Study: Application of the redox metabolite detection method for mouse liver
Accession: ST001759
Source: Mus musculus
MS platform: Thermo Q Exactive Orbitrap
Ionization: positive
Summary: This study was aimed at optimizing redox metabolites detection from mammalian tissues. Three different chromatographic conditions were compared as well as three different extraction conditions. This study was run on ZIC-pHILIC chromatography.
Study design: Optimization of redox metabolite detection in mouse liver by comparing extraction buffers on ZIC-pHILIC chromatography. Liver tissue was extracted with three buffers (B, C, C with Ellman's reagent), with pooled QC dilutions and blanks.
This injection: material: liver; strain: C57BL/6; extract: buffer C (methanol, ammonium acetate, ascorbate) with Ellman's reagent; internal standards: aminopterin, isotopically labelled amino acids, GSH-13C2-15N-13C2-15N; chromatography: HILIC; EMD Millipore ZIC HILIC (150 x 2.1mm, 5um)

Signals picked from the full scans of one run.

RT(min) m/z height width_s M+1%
8.09 197.089 3.1e5 16 -
8.09 362.969 2.6e5 16 -
8.09 181.008 1.6e5 20 -
8.09 323.012 1.5e5 18 -
8.09 275.123 1.3e5 18 -
8.09 385.108 7.4e4 7 -
8.09 269.110 6.0e4 15 -
8.11 190.118 2.4e5 16 -
8.11 291.021 1.8e5 17 -
8.11 203.103 1.0e5 21 -
8.11 362.211 4.3e4 7 -
8.11 233.174 3.1e4 26 -
8.14 274.187 3.3e5 17 12
8.14 127.050 1.3e5 17 -
8.14 173.021 1.1e5 15 -
8.14 203.139 1.1e5 30 -
8.14 292.115 8.7e4 14 -
8.14 156.102 7.7e4 21 -
8.14 346.160 5.7e4 8 -
8.14 343.161 4.2e4 15 -
8.14 201.087 3.5e4 14 -
8.16 342.131 1.7e5 17 -
8.16 565.999 8.9e4 15 -
8.16 276.156 5.9e4 9 -
8.16 208.191 4.2e4 29 -
8.16 256.263 4.1e4 35 -
8.16 521.012 3.9e4 11 -
8.16 203.183 3.8e4 30 -
8.16 400.305 3.7e4 29 -
8.16 237.108 3.6e4 18 -
8.16 188.129 3.3e4 27 -
8.16 253.103 3.2e4 14 -
8.19 132.077 1.5e5 17 -
8.19 98.984 7.7e4 53 -
8.19 189.087 7.2e4 21 -
8.19 118.081 5.7e4 17 -
8.19 234.133 5.0e4 17 -
8.19 285.013 4.7e4 9 -
8.19 135.080 3.0e4 20 -
8.19 280.104 3.0e4 26 -
8.19 118.069 2.7e4 15 -
8.21 274.110 1.3e5 12 -
8.21 147.076 5.9e4 26 -
8.21 168.077 5.6e4 17 -
8.21 428.036 4.3e4 12 -
8.21 186.185 3.9e4 38 -
8.21 493.408 3.7e4 8 -
8.21 298.346 3.6e4 21 -
8.21 588.446 3.6e4 23 -
8.21 227.102 3.6e4 6 -
8.21 190.050 3.6e4 26 -
8.21 145.097 3.4e4 12 -
8.21 533.387 3.4e4 18 -
8.21 477.397 3.0e4 26 -
8.21 177.055 2.9e4 23 -
8.24 618.058 1.8e5 15 -
8.24 246.181 1.1e5 15 -
8.24 74.098 1.1e5 35 -
8.24 203.015 1.0e5 17 -
8.24 183.149 7.7e4 49 -
8.24 74.099 5.0e4 9 -
8.24 75.093 4.6e4 81 -
8.24 612.047 3.5e4 9 -
8.26 854.158 1.6e5 14 30
8.26 666.132 9.6e4 17 -
8.26 118.092 5.1e4 6 -
8.26 178.152 4.3e4 43 -
8.26 358.979 3.4e4 35 -
8.26 374.062 3.3e4 32 -
8.26 115.075 3.1e4 17 -
8.26 244.190 2.7e4 21 -
8.29 123.040 1.3e5 131 -
8.29 270.119 6.4e4 34 -
8.29 300.165 4.3e4 6 -
8.29 240.142 4.1e4 21 -
8.29 640.040 3.9e4 9 -
8.29 158.118 3.6e4 15 -
8.29 117.066 3.1e4 24 -
8.31 137.046 1.7e5 6 -
8.31 272.112 1.4e5 17 -
8.31 139.018 1.2e5 36 -
8.31 312.105 1.2e5 20 -
8.31 291.155 8.9e4 17 -
8.31 138.055 7.9e4 12 -
8.31 298.141 5.7e4 15 -
8.31 174.992 4.1e4 33 -
8.31 309.042 3.7e4 11 -
8.31 168.123 3.5e4 23 -
8.31 141.139 3.3e4 12 -
8.31 136.076 2.9e4 9 -
8.31 422.338 2.9e4 20 -
8.34 178.107 1.6e5 26 -
8.34 236.014 1.5e5 20 -
8.34 118.082 1.2e5 9 -
8.34 160.097 4.6e4 21 -
8.34 290.123 4.2e4 15 -
8.34 195.088 3.2e4 20 -
8.36 128.953 1.9e5 14 -
8.36 277.089 1.5e5 20 -
8.36 164.067 6.3e4 26 -
